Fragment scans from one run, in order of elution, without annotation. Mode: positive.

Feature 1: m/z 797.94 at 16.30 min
780.576 ... 2 | 779.532 ... 5 | 765.637 ... 4 | 683.507 ... 2 | 656.621 ... 2
655.581 ... 9 | 642.523 ... 4 | 641.520 ... 16 | 584.483 ... 26 | 583.488 ... 100
569.476 ... 5 | 556.498 ... 4 | 555.520 ... 12 | 542.561 ... 8 | 541.435 ... 30
484.568 ... 2 | 483.448 ... 11 | 441.424 ... 5 | 397.393 ... 3 | 337.283 ... 4

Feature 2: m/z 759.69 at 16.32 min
742.561 ... 3 | 741.209 ... 100 | 723.251 ... 49 | 722.605 ... 8 | 705.406 ... 41
704.745 ... 7 | 687.386 ... 35 | 686.722 ... 9 | 669.199 ... 28 | 651.503 ... 8
650.786 ... 4 | 633.366 ... 3 | 609.148 ... 2 | 573.202 ... 2

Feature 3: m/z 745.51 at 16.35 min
727.345 ... 8 | 726.232 ... 70 | 709.344 ... 6 | 708.187 ... 53 | 691.281 ... 5
690.223 ... 65 | 673.430 ... 8 | 672.257 ... 100 | 655.408 ... 4 | 654.352 ... 37
653.654 ... 3 | 636.421 ... 10 | 618.415 ... 4

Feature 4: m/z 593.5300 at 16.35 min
575.226 ... 100 | 557.193 ... 52 | 547.328 ... 3 | 539.173 ... 35 | 521.174 ... 95
503.209 ... 53 | 492.232 ... 3 | 485.207 ... 3 | 475.243 ... 14 | 420.206 ... 2
361.115 ... 2 | 349.050 ... 2 | 319.151 ... 3 | 291.324 ... 2 | 272.941 ... 6
263.308 ... 2 | 258.946 ... 7 | 241.115 ... 3

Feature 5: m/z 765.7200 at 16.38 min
748.675 ... 14 | 747.496 ... 40 | 746.273 ... 100 | 729.406 ... 18 | 728.321 ... 56
727.712 ... 9 | 711.432 ... 10 | 710.241 ... 58 | 693.411 ... 13 | 692.340 ... 57
691.652 ... 8 | 675.403 ... 12 | 674.351 ... 48 | 673.728 ... 7 | 657.472 ... 7
656.404 ... 32 | 655.750 ... 7 | 638.394 ... 8 | 610.543 ... 9 | 609.448 ... 26
584.622 ... 18 | 583.500 ... 70 | 510.408 ... 10 | 509.438 ... 38 | 484.514 ... 5
483.411 ... 19 | 441.382 ... 5 | 305.274 ... 14

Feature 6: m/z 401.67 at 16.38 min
392.366 ... 21 | 383.423 ... 81 | 374.431 ... 100 | 352.314 ... 5 | 343.333 ... 4
336.291 ... 15 | 327.404 ... 14 | 318.392 ... 9

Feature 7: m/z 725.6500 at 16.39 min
708.471 ... 4 | 707.262 ... 83 | 706.653 ... 4 | 689.198 ... 80 | 671.243 ... 100
653.199 ... 35 | 635.323 ... 6 | 617.377 ... 3 | 599.250 ... 2

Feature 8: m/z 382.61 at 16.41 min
374.457 ... 56 | 373.855 ... 71 | 365.114 ... 100 | 364.113 ... 18 | 360.960 ... 13
356.188 ... 15 | 354.240 ... 24 | 351.405 ... 8 | 350.211 ... 8 | 347.157 ... 18
346.316 ... 8 | 342.854 ... 15 | 339.322 ... 12 | 322.292 ... 11 | 320.975 ... 9
315.221 ... 8 | 309.149 ... 22 | 295.203 ... 11 | 283.096 ... 10 | 233.005 ... 7
232.058 ... 27 | 231.252 ... 7 | 222.023 ... 10 | 192.182 ... 17 | 191.156 ... 76
190.142 ... 18 | 173.153 ... 33 | 134.953 ... 12

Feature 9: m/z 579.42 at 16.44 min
561.142 ... 46 | 353.241 ... 100 | 341.159 ... 12 | 249.062 ... 4

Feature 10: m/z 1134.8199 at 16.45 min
1117.693 ... 45 | 1116.386 ... 25 | 1102.522 ... 36 | 1099.253 ... 16 | 1091.592 ... 15
1055.378 ... 39 | 1046.439 ... 34 | 1043.469 ... 53 | 1014.585 ... 32 | 1004.747 ... 15
992.509 ... 25 | 972.087 ... 22 | 970.008 ... 100 | 965.742 ... 34 | 907.910 ... 25
889.905 ... 27 | 855.816 ... 19 | 850.810 ... 17 | 787.727 ... 20 | 785.468 ... 80
765.418 ... 43 | 762.728 ... 37 | 728.412 ... 31 | 657.980 ... 21 | 595.291 ... 83
580.571 ... 35 | 512.458 ... 18 | 335.337 ... 25

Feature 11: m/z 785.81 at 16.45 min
768.598 ... 40 | 767.674 ... 100 | 750.694 ... 4 | 749.658 ... 8 | 674.537 ... 6
673.578 ... 19 | 655.533 ... 6

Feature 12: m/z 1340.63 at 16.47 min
1322.483 ... 34 | 1321.783 ... 16 | 1290.177 ... 32 | 1261.438 ... 28 | 1234.579 ... 14
1202.782 ... 15 | 1101.098 ... 24 | 1083.394 ... 20 | 785.773 ... 37 | 784.775 ... 39
783.705 ... 88 | 782.786 ... 100 | 781.627 ... 84 | 767.628 ... 33 | 765.666 ... 30
763.350 ... 14 | 762.603 ... 24 | 761.808 ... 60 | 749.772 ... 36 | 748.556 ... 29
747.573 ... 15 | 669.836 ... 14 | 668.615 ... 34 | 653.627 ... 23 | 652.560 ... 14
597.375 ... 34 | 596.103 ... 39 | 595.441 ... 48

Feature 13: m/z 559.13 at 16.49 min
544.333 ... 2 | 542.979 ... 3 | 542.139 ... 27 | 541.172 ... 100 | 540.451 ... 14
533.717 ... 4 | 532.101 ... 3 | 527.298 ... 7 | 526.478 ... 5 | 523.238 ... 14
510.308 ... 3 | 498.278 ... 3 | 497.175 ... 5 | 467.380 ... 3 | 453.203 ... 5
444.122 ... 3 | 434.521 ... 2 | 415.089 ... 3 | 223.034 ... 2

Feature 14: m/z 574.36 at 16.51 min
564.843 ... 11 | 559.799 ... 35 | 556.736 ... 100 | 555.896 ... 82 | 546.739 ... 11
544.429 ... 11 | 543.272 ... 28 | 542.407 ... 56 | 541.650 ... 49 | 539.454 ... 42
531.564 ... 11 | 530.453 ... 11 | 529.456 ... 11 | 524.158 ... 16 | 515.628 ... 11
514.308 ... 20 | 502.414 ... 15 | 500.732 ... 27 | 464.827 ... 10 | 459.233 ... 21
457.373 ... 22 | 438.934 ... 20 | 432.064 ... 10 | 414.662 ... 12 | 402.236 ... 14
356.234 ... 11 | 330.982 ... 42 | 264.211 ... 11

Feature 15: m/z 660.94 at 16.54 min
651.806 ... 22 | 643.420 ... 85 | 642.363 ... 93 | 633.362 ... 16 | 629.255 ... 30
628.245 ... 100 | 625.642 ... 14 | 624.511 ... 37 | 619.971 ... 37 | 617.356 ... 13
616.505 ... 19 | 615.137 ... 26 | 602.439 ... 30 | 601.435 ... 16 | 600.831 ... 16
587.397 ... 25 | 584.883 ... 23 | 583.355 ... 12 | 571.043 ... 18 | 555.504 ... 18
548.426 ... 53 | 547.402 ... 20 | 540.442 ... 28 | 503.446 ... 11 | 474.441 ... 17
461.422 ... 18 | 454.853 ... 13 | 218.026 ... 11

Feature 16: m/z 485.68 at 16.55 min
476.207 ... 100 | 475.483 ... 14 | 470.680 ... 11 | 468.317 ... 18 | 467.197 ... 62
466.402 ... 5 | 458.962 ... 8 | 458.033 ... 15 | 453.292 ... 5 | 449.478 ... 5
448.681 ... 9 | 443.443 ... 8 | 441.372 ... 8 | 440.526 ... 4 | 439.812 ... 8
428.243 ... 14 | 425.903 ... 5 | 424.822 ... 6 | 419.296 ... 15 | 417.316 ... 6
416.283 ... 5 | 412.209 ... 4 | 410.699 ... 11 | 399.161 ... 4 | 374.376 ... 4
319.246 ... 4 | 276.260 ... 4 | 175.212 ... 6

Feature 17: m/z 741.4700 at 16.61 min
724.734 ... 22 | 723.966 ... 9 | 723.251 ... 100 | 722.332 ... 25 | 714.254 ... 4
710.479 ... 4 | 708.841 ... 4 | 706.162 ... 5 | 705.225 ... 62 | 704.591 ... 14
703.681 ... 5 | 696.446 ... 9 | 690.312 ... 4 | 687.099 ... 56 | 680.637 ... 8
669.153 ... 59 | 651.254 ... 21 | 633.095 ... 6 | 629.276 ... 8 | 627.625 ... 5
585.589 ... 9 | 584.381 ... 8 | 519.482 ... 4 | 485.457 ... 8 | 484.402 ... 6
402.026 ... 5 | 375.308 ... 5 | 334.220 ... 4

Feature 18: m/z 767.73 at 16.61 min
750.591 ... 15 | 749.614 ... 44 | 748.607 ... 65 | 730.546 ... 10 | 694.099 ... 6
654.573 ... 12 | 652.574 ... 7 | 611.481 ... 14 | 610.499 ... 64 | 609.574 ... 25
592.474 ... 11 | 539.416 ... 24 | 538.439 ... 100 | 537.456 ... 50 | 520.331 ... 7
511.429 ... 17 | 510.441 ... 92 | 509.449 ... 49 | 438.320 ... 22 | 437.361 ... 20
420.368 ... 22 | 419.408 ... 15 | 396.402 ... 7 | 395.422 ... 7 | 370.285 ... 8
369.306 ... 12 | 352.315 ... 10 | 351.305 ... 8

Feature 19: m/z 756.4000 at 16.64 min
738.098 ... 9 | 720.044 ... 7 | 684.094 ... 2 | 575.098 ... 100 | 557.220 ... 10
547.263 ... 22 | 539.090 ... 6 | 529.293 ... 3 | 521.071 ... 2 | 511.174 ... 3
503.092 ... 3 | 475.160 ... 4

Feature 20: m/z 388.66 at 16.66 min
382.026 ... 20 | 380.437 ... 76 | 374.124 ... 25 | 373.228 ... 19 | 371.218 ... 100
370.227 ... 74 | 369.297 ... 9 | 359.268 ... 9 | 357.145 ... 31 | 352.231 ... 8
349.297 ... 20 | 344.283 ... 10 | 343.011 ... 9 | 336.964 ... 11 | 332.223 ... 17
329.149 ... 15 | 327.915 ... 11 | 326.970 ... 13 | 324.242 ... 17 | 316.322 ... 13
303.356 ... 18 | 296.346 ... 16 | 290.241 ... 19 | 288.175 ... 9 | 272.227 ... 13
137.014 ... 16 | 120.991 ... 12 | 115.064 ... 7

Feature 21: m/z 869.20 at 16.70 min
851.282 ... 48 | 850.587 ... 6 | 833.147 ... 4 | 815.138 ... 6 | 809.563 ... 5
807.296 ... 19 | 722.247 ... 6 | 704.120 ... 100 | 686.216 ... 7 | 668.214 ... 3
575.123 ... 33 | 557.273 ... 9 | 547.309 ... 7 | 295.190 ... 3

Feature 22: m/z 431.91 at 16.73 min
422.735 ... 100 | 417.368 ... 20 | 414.318 ... 38 | 413.417 ... 77 | 412.681 ... 21
400.377 ... 18 | 399.160 ... 19 | 396.340 ... 19 | 395.668 ... 34 | 389.725 ... 16
388.228 ... 23 | 387.175 ... 28 | 376.376 ... 38 | 374.138 ... 79 | 371.326 ... 68
366.041 ... 55 | 353.982 ... 26 | 347.168 ... 29 | 344.301 ... 69 | 329.813 ... 32
326.868 ... 22 | 320.957 ... 17 | 303.153 ... 21 | 288.303 ... 27 | 277.202 ... 19
250.998 ... 25 | 173.180 ... 22 | 145.978 ... 19

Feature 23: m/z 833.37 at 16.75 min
816.450 ... 25 | 815.477 ... 100 | 814.262 ... 81 | 801.453 ... 9 | 800.148 ... 7
797.306 ... 31 | 796.344 ... 16 | 789.497 ... 38 | 783.479 ... 8 | 778.272 ... 7
773.298 ... 10 | 765.754 ... 7 | 761.131 ... 23 | 756.428 ... 12 | 743.246 ... 16
741.383 ... 82 | 740.688 ... 38 | 737.129 ... 18 | 734.725 ... 7 | 721.318 ... 10
719.341 ... 36 | 701.484 ... 15 | 683.286 ... 13 | 608.046 ... 6 | 532.412 ... 9
492.274 ... 16 | 475.197 ... 14 | 453.147 ... 10

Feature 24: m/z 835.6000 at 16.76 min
818.700 ... 10 | 817.472 ... 61 | 816.588 ... 15 | 803.424 ... 7 | 799.362 ... 11
798.605 ... 7 | 791.767 ... 9 | 781.385 ... 6 | 780.590 ... 6 | 775.599 ... 6
763.468 ... 71 | 762.731 ... 15 | 761.089 ... 10 | 758.969 ... 6 | 757.379 ... 5
745.470 ... 100 | 744.864 ... 23 | 743.389 ... 14 | 739.387 ... 6 | 727.244 ... 34
721.213 ... 8 | 709.330 ... 16 | 703.345 ... 6 | 691.455 ... 8 | 609.473 ... 6
583.517 ... 5 | 467.392 ... 12 | 423.412 ... 5

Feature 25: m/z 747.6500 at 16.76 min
730.635 ... 9 | 729.361 ... 100 | 728.402 ... 64 | 714.781 ... 7 | 711.326 ... 85
710.416 ... 42 | 709.508 ... 4 | 693.271 ... 91 | 692.417 ... 39 | 691.382 ... 9
675.279 ... 61 | 674.393 ... 32 | 673.475 ... 8 | 657.313 ... 51 | 656.299 ... 9
655.418 ... 7 | 639.385 ... 17 | 638.763 ... 3 | 637.935 ... 3 | 634.293 ... 2
621.416 ... 9 | 620.354 ... 3 | 603.491 ... 4 | 584.690 ... 3 | 475.936 ... 3
417.481 ... 2 | 373.452 ... 5 | 351.353 ... 4

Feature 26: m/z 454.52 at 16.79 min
445.319 ... 100 | 436.018 ... 4 | 432.353 ... 50 | 431.335 ... 42 | 423.402 ... 10
422.505 ... 5 | 409.361 ... 4 | 389.919 ... 99 | 381.949 ... 2 | 380.761 ... 18
367.870 ... 16 | 359.337 ... 2 | 358.693 ... 17 | 344.762 ... 2 | 336.918 ... 3
332.243 ... 2 | 323.916 ... 3 | 323.281 ... 5 | 316.949 ... 8 | 315.333 ... 21
314.720 ... 5 | 302.283 ... 2 | 295.236 ... 3 | 293.130 ... 3 | 288.061 ... 12
265.822 ... 2 | 147.978 ... 3

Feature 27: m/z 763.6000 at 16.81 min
746.700 ... 2 | 745.229 ... 100 | 727.240 ... 76 | 709.314 ... 71 | 708.665 ... 6
691.287 ... 85 | 673.306 ... 76 | 672.701 ... 5 | 655.313 ... 53 | 637.340 ... 17
619.632 ... 8 | 619.021 ... 2 | 601.435 ... 6 | 335.294 ... 2 | 311.293 ... 3

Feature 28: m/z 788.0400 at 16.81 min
770.660 ... 19 | 769.663 ... 100 | 768.965 ... 9 | 767.537 ... 2 | 752.507 ... 2
751.688 ... 6 | 751.042 ... 3 | 733.700 ... 2 | 715.027 ... 2 | 675.540 ... 13
674.503 ... 5 | 673.550 ... 3 | 657.697 ... 3 | 615.603 ... 3

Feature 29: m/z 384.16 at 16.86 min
375.947 ... 26 | 375.279 ... 60 | 369.142 ... 13 | 367.399 ... 9 | 366.441 ... 70
365.782 ... 54 | 357.882 ... 11 | 356.793 ... 33 | 353.402 ... 16 | 348.190 ... 7
344.812 ... 10 | 344.069 ... 7 | 341.133 ... 12 | 331.353 ... 5 | 326.861 ... 8
322.385 ... 15 | 319.183 ... 10 | 314.183 ... 6 | 310.900 ... 5 | 300.863 ... 12
283.355 ... 5 | 269.808 ... 9 | 266.833 ... 7 | 256.216 ... 100 | 246.300 ... 5
245.141 ... 6 | 242.139 ... 7 | 165.129 ... 6

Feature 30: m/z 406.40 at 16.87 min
397.221 ... 3 | 388.193 ... 4 | 288.109 ... 8 | 266.109 ... 100 | 252.208 ... 25
170.063 ... 67 | 141.097 ... 6

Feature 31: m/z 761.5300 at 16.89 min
744.553 ... 12 | 743.376 ... 100 | 742.635 ... 16 | 741.943 ... 3 | 725.346 ... 61
724.640 ... 10 | 717.612 ... 5 | 707.385 ... 46 | 706.771 ... 6 | 689.278 ... 45
671.201 ... 42 | 653.234 ... 31 | 647.547 ... 6 | 635.388 ... 20 | 617.423 ... 5
607.545 ... 3 | 606.720 ... 5 | 605.548 ... 11 | 599.584 ... 4 | 587.681 ... 3
506.463 ... 4 | 505.372 ... 16 | 499.402 ... 3 | 393.323 ... 6 | 391.303 ... 11
375.330 ... 4 | 363.306 ... 5 | 349.356 ... 3

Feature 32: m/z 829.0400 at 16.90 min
813.039 ... 6 | 811.456 ... 43 | 810.481 ... 100 | 796.345 ... 8 | 793.490 ... 9
792.710 ... 13 | 787.640 ... 6 | 782.656 ... 49 | 773.494 ... 8 | 769.896 ... 32
769.224 ... 22 | 768.616 ... 88 | 737.352 ... 61 | 736.538 ... 40 | 716.569 ... 12
709.244 ... 6 | 700.312 ... 7 | 683.302 ... 8 | 677.368 ... 10 | 652.324 ... 7
602.356 ... 9 | 584.433 ... 16 | 583.487 ... 14 | 529.757 ... 8 | 517.458 ... 6
503.116 ... 6 | 491.425 ... 8 | 327.216 ... 6

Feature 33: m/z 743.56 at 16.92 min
725.165 ... 100 | 707.163 ... 93 | 689.206 ... 72 | 671.200 ... 60 | 653.421 ... 18
652.752 ... 3 | 635.433 ... 5 | 617.315 ... 2 | 611.175 ... 3 | 593.201 ... 7
575.277 ... 8 | 557.188 ... 3 | 379.253 ... 3 | 337.226 ... 3 | 311.149 ... 3

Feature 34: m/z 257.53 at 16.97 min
239.124 ... 6 | 103.072 ... 11 | 102.091 ... 14 | 90.075 ... 4 | 88.965 ... 39
87.927 ... 100 | 85.982 ... 3

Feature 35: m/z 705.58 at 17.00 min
688.361 ... 11 | 687.301 ... 100 | 686.544 ... 10 | 678.204 ... 3 | 674.406 ... 3
673.392 ... 5 | 669.206 ... 26 | 662.443 ... 4 | 660.683 ... 3 | 655.438 ... 2
651.617 ... 15 | 645.472 ... 3 | 633.737 ... 3 | 633.089 ... 7 | 625.479 ... 3
624.057 ... 3 | 603.207 ... 2 | 579.292 ... 2 | 525.784 ... 5 | 450.255 ... 4
446.152 ... 3 | 439.384 ... 3 | 408.492 ... 4 | 405.678 ... 2 | 384.819 ... 3
370.268 ... 4 | 369.061 ... 3 | 363.154 ... 3

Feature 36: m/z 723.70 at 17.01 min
706.578 ... 15 | 705.281 ... 100 | 692.471 ... 10 | 691.271 ... 8 | 688.205 ... 7
687.110 ... 44 | 679.232 ... 3 | 673.218 ... 5 | 669.911 ... 4 | 669.177 ... 32
664.470 ... 3 | 662.338 ... 4 | 652.020 ... 5 | 651.162 ... 3 | 633.293 ... 5
625.379 ... 4 | 616.893 ... 4 | 610.816 ... 4 | 603.134 ... 5 | 595.490 ... 3
581.580 ... 3 | 562.147 ... 4 | 551.113 ... 6 | 522.901 ... 5 | 494.566 ... 4
475.581 ... 4 | 413.844 ... 4 | 377.340 ... 3

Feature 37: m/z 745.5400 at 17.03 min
728.661 ... 7 | 727.320 ... 61 | 726.261 ... 100 | 725.539 ... 9 | 713.616 ... 2
712.629 ... 2 | 709.262 ... 52 | 708.182 ... 69 | 691.344 ... 54 | 690.217 ... 55
673.361 ... 42 | 672.306 ... 45 | 671.583 ... 6 | 655.273 ... 21 | 654.346 ... 13
637.461 ... 8 | 636.505 ... 5 | 619.471 ... 2 | 618.784 ... 2 | 611.606 ... 2
594.230 ... 2 | 576.209 ... 2

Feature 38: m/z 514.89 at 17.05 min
505.959 ... 16 | 505.312 ... 24 | 498.983 ... 10 | 497.314 ... 55 | 496.293 ... 55
489.213 ... 25 | 487.503 ... 17 | 482.263 ... 15 | 478.843 ... 12 | 477.188 ... 20
471.200 ... 12 | 455.347 ... 71 | 454.047 ... 8 | 453.382 ... 12 | 445.673 ... 16
435.045 ... 10 | 427.014 ... 12 | 421.157 ... 15 | 409.907 ... 14 | 402.359 ... 100
401.148 ... 10 | 399.302 ... 12 | 395.092 ... 21 | 389.146 ... 9 | 384.192 ... 20
356.238 ... 11 | 317.078 ... 9 | 285.970 ... 9

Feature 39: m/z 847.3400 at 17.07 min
829.424 ... 100 | 828.478 ... 37 | 814.463 ... 6 | 812.767 ... 9 | 811.412 ... 13
810.701 ... 26 | 800.841 ... 9 | 793.368 ... 8 | 788.673 ... 10 | 787.453 ... 17
786.498 ... 13 | 774.914 ... 16 | 769.076 ... 12 | 757.423 ... 7 | 756.611 ... 8
751.157 ... 29 | 739.423 ... 9 | 733.411 ... 29 | 717.361 ... 7 | 714.522 ... 7
697.323 ... 11 | 691.330 ... 6 | 634.705 ... 7 | 621.199 ... 22 | 603.241 ... 33
591.245 ... 6 | 525.000 ... 7 | 464.983 ... 8

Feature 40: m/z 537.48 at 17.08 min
529.270 ... 5 | 528.299 ... 19 | 520.266 ... 35 | 519.310 ... 92 | 509.182 ... 7
505.147 ... 8 | 503.558 ... 6 | 501.273 ... 16 | 493.700 ... 5 | 492.356 ... 6
480.090 ... 5 | 478.343 ... 9 | 462.218 ... 5 | 429.460 ... 6 | 423.470 ... 5
421.515 ... 5 | 413.363 ... 6 | 409.260 ... 5 | 393.239 ... 6 | 383.801 ... 7
376.447 ... 10 | 375.314 ... 100 | 350.176 ... 5 | 266.292 ... 12 | 259.926 ... 5
259.093 ... 31 | 231.043 ... 5 | 184.939 ... 31

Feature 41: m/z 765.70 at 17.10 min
748.584 ... 31 | 747.564 ... 100 | 746.513 ... 82 | 745.913 ... 16 | 730.633 ... 5
729.466 ... 26 | 728.392 ... 44 | 711.435 ... 15 | 710.285 ... 42 | 693.395 ... 15
692.349 ... 44 | 675.439 ... 14 | 674.403 ... 34 | 673.714 ... 7 | 657.415 ... 10
656.400 ... 23 | 654.607 ... 9 | 653.594 ... 26 | 638.447 ... 7 | 635.583 ... 5
609.516 ... 17 | 537.512 ... 5 | 510.434 ... 7 | 509.441 ... 22 | 396.352 ... 10
395.386 ... 11 | 352.356 ... 6 | 351.330 ... 7

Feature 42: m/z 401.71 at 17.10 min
392.814 ... 6 | 392.201 ... 14 | 383.391 ... 87 | 374.435 ... 100 | 365.407 ... 23
343.235 ... 4 | 336.300 ... 16 | 327.382 ... 14 | 325.348 ... 4 | 318.357 ... 7

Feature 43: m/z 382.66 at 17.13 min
374.344 ... 64 | 373.359 ... 27 | 365.384 ... 100 | 356.215 ... 14 | 355.139 ... 8
353.191 ... 10 | 352.376 ... 49 | 351.235 ... 7 | 345.354 ... 7 | 336.940 ... 27
334.395 ... 23 | 318.217 ... 10 | 313.208 ... 22 | 312.212 ... 10 | 309.197 ... 11
308.306 ... 16 | 304.894 ... 18 | 300.197 ... 16 | 299.079 ... 10 | 295.332 ... 14
288.343 ... 13 | 277.059 ... 19 | 262.296 ... 7 | 257.200 ... 15 | 232.179 ... 10
192.143 ... 14 | 191.084 ... 28 | 173.151 ... 18

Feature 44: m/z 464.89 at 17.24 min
455.430 ... 7 | 451.348 ... 9 | 447.345 ... 24 | 446.403 ... 27 | 445.656 ... 13
437.265 ... 13 | 436.462 ... 10 | 435.303 ... 28 | 434.223 ... 100 | 431.938 ... 15
428.169 ... 9 | 425.807 ... 12 | 420.672 ... 7 | 405.247 ... 16 | 404.235 ... 50
395.443 ... 23 | 394.469 ... 5 | 393.744 ... 7 | 390.194 ... 6 | 374.322 ... 22
364.302 ... 5 | 356.360 ... 14 | 324.076 ... 10 | 313.127 ... 6 | 297.022 ... 4
291.363 ... 5 | 256.226 ... 5 | 244.126 ... 9

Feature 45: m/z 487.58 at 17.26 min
477.849 ... 6 | 472.410 ... 11 | 471.268 ... 7 | 469.224 ... 100 | 458.821 ... 6
456.369 ... 9 | 455.472 ... 6 | 430.432 ... 18 | 429.322 ... 8 | 427.135 ... 15
421.385 ... 14 | 417.134 ... 16 | 401.367 ... 7 | 400.166 ... 9 | 384.295 ... 8
382.460 ... 7 | 340.325 ... 7 | 326.228 ... 7 | 325.209 ... 95 | 324.364 ... 8
302.144 ... 9 | 288.864 ... 6 | 280.032 ... 6 | 259.149 ... 62 | 231.963 ... 21
221.968 ... 6 | 209.034 ... 6 | 185.005 ... 76

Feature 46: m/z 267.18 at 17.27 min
255.261 ... 3 | 249.117 ... 56 | 239.046 ... 9 | 235.004 ... 5 | 225.046 ... 10
224.139 ... 7 | 211.000 ... 100 | 210.265 ... 24 | 207.235 ... 5 | 203.260 ... 4
184.814 ... 4 | 183.203 ... 5 | 171.192 ... 7 | 170.189 ... 19 | 157.165 ... 6
154.855 ... 31 | 138.849 ... 2 | 134.944 ... 8 | 121.039 ... 4 | 105.000 ... 5
98.961 ... 22

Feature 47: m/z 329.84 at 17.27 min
321.354 ... 5 | 320.136 ... 40 | 314.237 ... 10 | 313.360 ... 7 | 312.322 ... 100
302.237 ... 18 | 300.764 ... 42 | 299.145 ... 8 | 298.041 ... 18 | 273.968 ... 4
273.135 ... 10 | 268.242 ... 53 | 259.052 ... 16 | 257.084 ... 7 | 255.101 ... 12
244.304 ... 10 | 228.082 ... 7 | 210.774 ... 5 | 209.246 ... 6 | 200.862 ... 11
195.133 ... 14 | 187.150 ... 29 | 178.987 ... 4 | 138.030 ... 6 | 134.100 ... 8
130.025 ... 8 | 117.082 ... 5 | 103.062 ... 9

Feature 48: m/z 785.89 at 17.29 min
768.620 ... 42 | 767.631 ... 100 | 750.723 ... 4 | 749.614 ... 7 | 674.638 ... 7
673.542 ... 17 | 656.668 ... 2 | 655.528 ... 5

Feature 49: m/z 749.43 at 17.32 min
732.491 ... 9 | 731.250 ... 74 | 730.430 ... 16 | 716.570 ... 2 | 713.346 ... 16
712.603 ... 7 | 695.370 ... 12 | 694.554 ... 5 | 677.128 ... 10 | 659.400 ... 14
658.533 ... 5 | 641.399 ... 5 | 635.441 ... 5 | 579.103 ... 9 | 524.368 ... 2
523.315 ... 100 | 511.155 ... 13 | 510.372 ... 3 | 493.151 ... 24 | 285.218 ... 5

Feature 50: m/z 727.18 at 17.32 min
709.495 ... 41 | 708.329 ... 100 | 699.573 ... 4 | 694.274 ... 12 | 692.521 ... 8
691.324 ... 14 | 690.369 ... 44 | 689.743 ... 19 | 682.600 ... 5 | 676.497 ... 7
672.989 ... 18 | 672.246 ... 35 | 667.432 ... 5 | 659.854 ... 4 | 658.459 ... 6
655.611 ... 5 | 654.405 ... 17 | 653.015 ... 4 | 636.321 ... 6 | 601.536 ... 6
595.340 ... 6 | 565.531 ... 10 | 557.216 ... 10 | 556.302 ... 9 | 518.992 ... 8
490.210 ... 5 | 464.463 ... 6 | 444.681 ... 7

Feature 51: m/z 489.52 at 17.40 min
480.175 ... 12 | 478.140 ... 16 | 474.408 ... 11 | 472.374 ... 27 | 471.282 ... 100
470.148 ... 14 | 461.972 ... 16 | 458.684 ... 24 | 457.150 ... 59 | 453.446 ... 30
452.190 ... 13 | 444.716 ... 9 | 443.339 ... 31 | 440.679 ... 28 | 433.220 ... 24
431.176 ... 11 | 408.188 ... 10 | 401.143 ... 9 | 396.372 ... 9 | 376.321 ... 17
353.298 ... 15 | 349.408 ... 15 | 344.299 ... 12 | 338.236 ... 11 | 336.023 ... 15
319.309 ... 10 | 297.738 ... 14 | 290.250 ... 11

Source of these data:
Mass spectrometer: LTQ Advantage Max spectrometer
Study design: Purified secondary metabolites from marine cyanobacteria were analysed by mass spectrometry, apparently as reference spectra for a molecular networking library. The runs are individual compounds, not a comparative experiment.
Run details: run type: standard; method: LTQ Advantage Max
Project: Cyanobacteria, secondary metabolites
